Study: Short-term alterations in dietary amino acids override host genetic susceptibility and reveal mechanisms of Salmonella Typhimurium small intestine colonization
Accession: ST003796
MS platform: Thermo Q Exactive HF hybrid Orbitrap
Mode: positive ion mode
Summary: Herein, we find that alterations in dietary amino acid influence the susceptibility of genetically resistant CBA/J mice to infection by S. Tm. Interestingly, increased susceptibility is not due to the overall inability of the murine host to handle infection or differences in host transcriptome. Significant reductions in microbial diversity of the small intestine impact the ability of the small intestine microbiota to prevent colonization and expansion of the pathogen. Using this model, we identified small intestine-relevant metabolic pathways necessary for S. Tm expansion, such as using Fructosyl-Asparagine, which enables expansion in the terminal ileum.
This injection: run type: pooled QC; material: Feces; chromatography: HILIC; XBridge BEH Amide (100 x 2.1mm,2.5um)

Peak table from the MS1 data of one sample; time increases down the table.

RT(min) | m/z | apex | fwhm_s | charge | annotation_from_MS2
0.04 | 74.096 | 3.6e6 | 2 | - |
0.06 | 74.096 | 3.5e6 | 0 | - |
0.07 | 74.096 | 3.6e6 | 2 | - |
0.09 | 74.096 | 3.6e6 | 1 | - |
0.11 | 74.096 | 3.6e6 | 2 | - |
0.15 | 74.096 | 3.6e6 | 1 | - |
0.18 | 74.096 | 3.5e6 | 2 | - |
0.20 | 74.096 | 3.6e6 | 2 | 1 |
0.20 | 74.096 | 3.5e6 | 1 | 1 |
0.24 | 74.096 | 3.4e6 | 1 | - |
0.29 | 74.096 | 3.5e6 | 1 | - |
0.32 | 74.096 | 3.5e6 | 2 | - |
0.33 | 74.096 | 3.4e6 | 1 | - |
0.35 | 74.096 | 3.4e6 | 1 | - |
0.38 | 74.096 | 3.5e6 | 1 | - |
0.39 | 74.096 | 3.5e6 | 2 | - |
0.43 | 74.096 | 3.6e6 | 1 | - |
0.44 | 74.096 | 3.5e6 | 1 | - |
0.54 | 74.096 | 3.5e6 | 1 | - |
0.56 | 74.096 | 3.5e6 | 2 | - |
0.60 | 74.096 | 3.4e6 | 1 | - |
0.61 | 74.096 | 3.5e6 | 3 | - |
0.64 | 74.096 | 3.5e6 | 2 | - |
0.66 | 74.096 | 3.3e6 | 1 | - |
0.67 | 74.096 | 3.4e6 | 1 | - |
0.70 | 74.096 | 3.5e6 | 2 | - |
0.71 | 74.096 | 3.5e6 | 2 | - |
0.75 | 74.096 | 3.4e6 | 2 | - |
0.78 | 74.096 | 3.5e6 | 1 | - |
0.80 | 74.096 | 3.4e6 | 1 | - |
0.82 | 74.096 | 3.4e6 | 2 | - |
0.84 | 74.096 | 3.4e6 | 1 | - |
0.86 | 74.096 | 3.4e6 | 3 | - |
0.90 | 74.096 | 3.4e6 | 1 | - |
0.94 | 74.096 | 3.3e6 | 1 | - |
0.94 | 74.096 | 3.5e6 | 1 | - |
0.97 | 74.096 | 3.5e6 | 2 | - |
0.98 | 74.096 | 3.5e6 | 1 | - |
1.03 | 74.096 | 3.3e6 | 2 | - |
1.06 | 74.096 | 3.4e6 | 1 | - |
1.06 | 74.096 | 3.2e6 | 1 | - |
1.10 | 74.096 | 3.4e6 | 2 | - |
1.12 | 74.096 | 3.4e6 | 2 | - |
1.15 | 74.096 | 3.4e6 | 1 | - |
1.19 | 74.096 | 3.3e6 | 23 | - |
1.24 | 378.212 | 7.7e6 | 6 | 1 | C17H32NO8+
1.26 | 362.217 | 4.1e6 | 7 | 1 | C17H32NO7+
1.26 | 452.249 | 3.8e6 | 6 | 1 | C20H38NO10+
1.29 | 334.186 | 7.6e6 | 7 | 1 | C15H28NO7+
1.29 | 408.223 | 4.4e6 | 7 | 1 | C18H34NO9+
1.29 | 306.300 | 3.3e6 | 5 | 1 | C17H40NO3+
1.29 | 322.186 | 3.2e6 | 7 | 1 |
1.29 | 289.274 | 3.0e6 | 5 | - |
1.30 | 297.242 | 1.3e7 | 5 | 1 |
1.30 | 315.253 | 1.3e7 | 5 | 1 | C18H35O4+
1.30 | 279.232 | 7.3e6 | 5 | 1 | C18H31O2+
1.30 | 318.191 | 3.2e6 | 7 | 1 | C15H28NO6+
1.30 | 404.207 | 3.2e6 | 5 | 1 |
1.30 | 228.196 | 3.2e6 | 7 | 1 |
1.30 | 392.228 | 2.9e6 | 8 | 1 | C18H34NO8+
1.33 | 255.065 | 9.4e6 | 6 | 1 |
1.33 | 285.076 | 3.4e6 | 5 | 1 |
1.35 | 351.017 | 4.6e6 | 6 | 1 |
1.37 | 244.191 | 9.4e6 | 7 | 1 |
1.39 | 207.159 | 2.4e7 | 5 | 1 |
1.39 | 595.349 | 1.6e7 | 5 | 1 |
1.39 | 224.186 | 8.3e6 | 5 | 1 | C10H22O4 [M+NH4]+
1.39 | 593.333 | 7.4e6 | 5 | 1 |
1.39 | 290.160 | 3.8e6 | 7 | 1 | C13H24NO6+
1.44 | 251.185 | 8.1e6 | 7 | 1 |
1.44 | 335.022 | 6.0e6 | 6 | 1 | C15H11O7S+
1.44 | 441.202 | 4.8e6 | 6 | 1 | C24H29N2O6+
1.46 | 354.337 | 4.6e6 | 6 | 1 |
1.46 | 256.154 | 3.4e6 | 7 | - | C13H22NO4+
1.49 | 394.226 | 3.3e6 | 8 | 1 |
1.51 | 356.352 | 1.0e7 | 5 | 1 | C22H46NO2+
1.51 | 370.332 | 4.4e6 | 6 | 1 | C22H44NO3+
1.51 | 264.054 | 3.3e6 | 5 | - |
1.53 | 426.321 | 4.9e6 | 4 | 1 | cholic acid, C24H40O5 [M+NH4]+
1.55 | 347.298 | 4.0e8 | 5 | 1 |
1.55 | 496.340 | 4.9e7 | 5 | 1 | LPC 16:0, C24H50NO7P [M+H]+
1.55 | 520.340 | 1.5e7 | 6 | 1 | LPC 18:2, C26H50NO7P [M+H]+
1.55 | 564.357 | 1.0e7 | 5 | 1 |
1.55 | 522.356 | 9.9e6 | 5 | - |
1.55 | 577.373 | 9.9e6 | 5 | 1 | C33H53O8+
1.55 | 596.416 | 9.7e6 | 5 | 1 |
1.55 | 358.368 | 6.7e6 | 5 | 1 | C22H48NO2+
1.55 | 594.400 | 5.9e6 | 5 | 1 | C33H56NO8+
1.55 | 524.371 | 5.8e6 | 5 | 1 | LPC 18:0, C26H54NO7P [M+H]+
1.55 | 551.344 | 3.7e6 | 4 | - |
1.55 | 480.278 | 3.6e6 | 6 | 1 |
1.55 | 372.347 | 3.5e6 | 5 | 1 |
1.55 | 548.325 | 3.0e6 | 5 | 1 |
1.57 | 515.315 | 3.3e7 | 5 | 1 |
1.57 | 498.289 | 1.0e7 | 5 | 1 |
1.57 | 100.076 | 4.2e6 | 12 | 1 |
1.57 | 513.300 | 4.1e6 | 5 | 1 | C26H45N2O6S+
1.58 | 500.304 | 4.9e7 | 5 | 1 |
1.58 | 482.294 | 1.9e7 | 5 | 1 |
1.60 | 517.331 | 7.9e7 | 5 | 1 |
1.60 | 464.283 | 2.2e7 | 7 | 1 |
1.60 | 496.273 | 1.0e7 | 7 | 1 |
1.60 | 514.284 | 6.3e6 | 6 | 1 | C26H44NO7S+
1.60 | 999.601 | 5.2e6 | 5 | 1 |
1.60 | 580.351 | 3.1e6 | 5 | 1 |
1.62 | 531.310 | 3.2e7 | 7 | 1 | C26H47N2O7S+
1.64 | 228.123 | 1.0e7 | 8 | 1 | C11H18NO4+
1.75 | 577.373 | 4.4e6 | 7 | 1 | C33H53O8+
1.78 | 74.096 | 3.4e6 | 13 | - |
1.80 | 347.298 | 2.1e8 | 6 | 1 |
1.83 | 130.159 | 3.8e6 | 7 | 1 |
1.85 | 247.108 | 5.9e7 | 7 | 1 | C13H15N2O3+
1.85 | 493.209 | 2.1e7 | 6 | 1 |
1.85 | 229.098 | 8.0e6 | 6 | 1 |
1.85 | 564.357 | 5.2e6 | 6 | 1 |
1.85 | 397.179 | 5.1e6 | 7 | 1 |
1.85 | 246.102 | 3.7e6 | 6 | - |
1.85 | 515.191 | 3.2e6 | 6 | 1 |
1.85 | 482.348 | 2.9e6 | 7 | 1 |
1.92 | 195.123 | 1.2e7 | 10 | 1 |
1.92 | 239.149 | 5.4e6 | 10 | 1 | C10H23O6+
1.95 | 123.055 | 3.1e7 | 8 | 1 |
1.97 | 471.281 | 3.2e6 | 9 | 1 | C22H39N4O7+
1.99 | 550.341 | 5.3e6 | 16 | 1 |
2.02 | 74.096 | 3.1e6 | 7 | - |
2.08 | 74.096 | 3.1e6 | 14 | - |
2.10 | 515.315 | 1.6e7 | 16 | 1 | C26H47N2O6S+
2.10 | 498.288 | 5.3e6 | 16 | 1 |
2.14 | 522.356 | 1.5e7 | 15 | 1 | LPC 18:1, C26H52NO7P [M+H]+
2.14 | 510.356 | 3.2e6 | 15 | 1 |
2.14 | 513.299 | 2.8e6 | 14 | 1 | C26H45N2O6S+
2.16 | 524.371 | 4.3e7 | 13 | 1 | LPC 18:0, C26H54NO7P [M+H]+
2.16 | 520.340 | 1.4e7 | 14 | 1 | LPC 18:2, C26H50NO7P [M+H]+
2.19 | 496.340 | 8.6e7 | 14 | 1 | LPC 16:0, C24H50NO7P [M+H]+
2.20 | 220.118 | 7.2e6 | 7 | 1 | pantothenic acid, C9H17NO5 [M+H]+
2.34 | 500.304 | 4.4e7 | 16 | 1 |
2.34 | 482.324 | 7.7e6 | 14 | 1 |
2.37 | 517.331 | 7.5e7 | 18 | 1 |
2.37 | 139.050 | 4.0e7 | 5 | 1 | Urocanic acid, C6H6N2O2 [M+H]+
2.37 | 496.273 | 1.2e7 | 16 | 1 | C26H42NO6S+
2.37 | 999.601 | 4.7e6 | 16 | 1 |
2.38 | 482.294 | 1.5e7 | 22 | 1 |
2.40 | 514.283 | 8.1e6 | 16 | - | C26H44NO7S+
2.40 | 580.351 | 3.2e6 | 18 | - |
2.43 | 464.283 | 2.2e7 | 22 | 1 |
2.45 | 531.310 | 6.2e7 | 30 | 1 | C26H47N2O7S+
2.45 | 500.249 | 2.3e7 | 11 | 1 |
2.53 | 503.315 | 5.5e6 | 17 | 1 |
2.64 | 176.074 | 3.6e6 | 10 | 1 | C7H14NO2S+
2.74 | 486.233 | 1.3e7 | 11 | 1 | C23H36NO10+
2.74 | 74.096 | 4.9e6 | 23 | 1 |
2.81 | 252.109 | 3.5e7 | 10 | 1 | Deoxyadenosine, C10H13N5O3 [M+H]+
2.81 | 136.062 | 6.0e6 | 10 | 1 | C5H6N5+
2.81 | 74.096 | 5.8e6 | 10 | 1 |
2.86 | 493.281 | 2.7e7 | 14 | 1 |
3.08 | 279.170 | 3.7e6 | 10 | 1 |
3.08 | 438.239 | 3.3e6 | 23 | 1 | C25H32N3O4+
3.10 | 533.326 | 3.5e8 | 21 | 1 |
3.10 | 480.278 | 5.3e7 | 38 | 1 |
3.10 | 498.288 | 3.8e7 | 21 | 1 |
3.10 | 1031.590 | 3.4e7 | 18 | 1 | C52H91N2O14S2+
3.10 | 536.325 | 4.9e6 | 21 | - |
3.10 | 518.303 | 3.1e6 | 14 | - |
3.12 | 1048.617 | 4.0e6 | 18 | 1 | C52H94N3O14S2+
3.17 | 137.046 | 1.1e7 | 10 | 1 |
3.17 | 514.284 | 6.5e6 | 20 | 1 | C26H44NO7S+
3.22 | 245.186 | 1.1e7 | 13 | 1 |
3.22 | 184.064 | 5.0e6 | 9 | 1 |
3.25 | 433.134 | 5.3e6 | 6 | 1 | C18H25O12+
3.29 | 114.066 | 1.6e8 | 4 | - |
3.35 | 114.066 | 3.8e8 | 8 | 1 |
3.35 | 227.125 | 3.0e7 | 8 | 1 | C8H15N6O2+
3.35 | 115.069 | 1.7e7 | 9 | 1 |
3.37 | 529.294 | 7.3e6 | 15 | 1 | C26H45N2O7S+
3.37 | 115.063 | 4.2e6 | 9 | 1 |
3.44 | 629.358 | 7.0e6 | 12 | 1 |
3.44 | 137.046 | 5.5e6 | 9 | 1 |
3.44 | 447.092 | 2.9e6 | 9 | 1 |
3.58 | 463.271 | 5.4e6 | 23 | 1 |
3.61 | 1032.594 | 3.8e7 | 20 | 1 |
3.65 | 533.326 | 8.1e8 | 23 | 1 |
3.65 | 498.289 | 5.6e7 | 23 | 1 |
3.65 | 536.324 | 1.0e7 | 23 | 1 |
3.65 | 133.332 | 3.5e6 | 20 | - |
3.67 | 462.267 | 1.8e7 | 23 | - | C26H40NO4S+
3.67 | 1040.104 | 3.3e6 | 18 | 1 |
3.69 | 533.364 | 5.2e6 | 20 | 1 |
3.71 | 1031.590 | 6.4e7 | 20 | - | C52H91N2O14S2+
3.71 | 535.329 | 4.4e7 | 23 | - |
3.71 | 1048.617 | 2.3e7 | 20 | 1 | C52H94N3O14S2+
3.71 | 1034.595 | 6.6e6 | 20 | 1 |
3.71 | 533.278 | 5.8e6 | 23 | 1 |
3.71 | 533.288 | 5.3e6 | 23 | - |
3.73 | 516.299 | 1.0e8 | 34 | 1 | C26H46NO7S+
3.73 | 133.328 | 5.6e6 | 23 | - |
3.73 | 1040.605 | 3.6e6 | 19 | - |
3.77 | 105.110 | 8.6e6 | 3 | - |
3.83 | 531.310 | 3.9e6 | 13 | 1 | C26H47N2O7S+
3.85 | 105.104 | 3.1e6 | 9 | - |
3.87 | 104.107 | 8.0e8 | 9 | 1 |
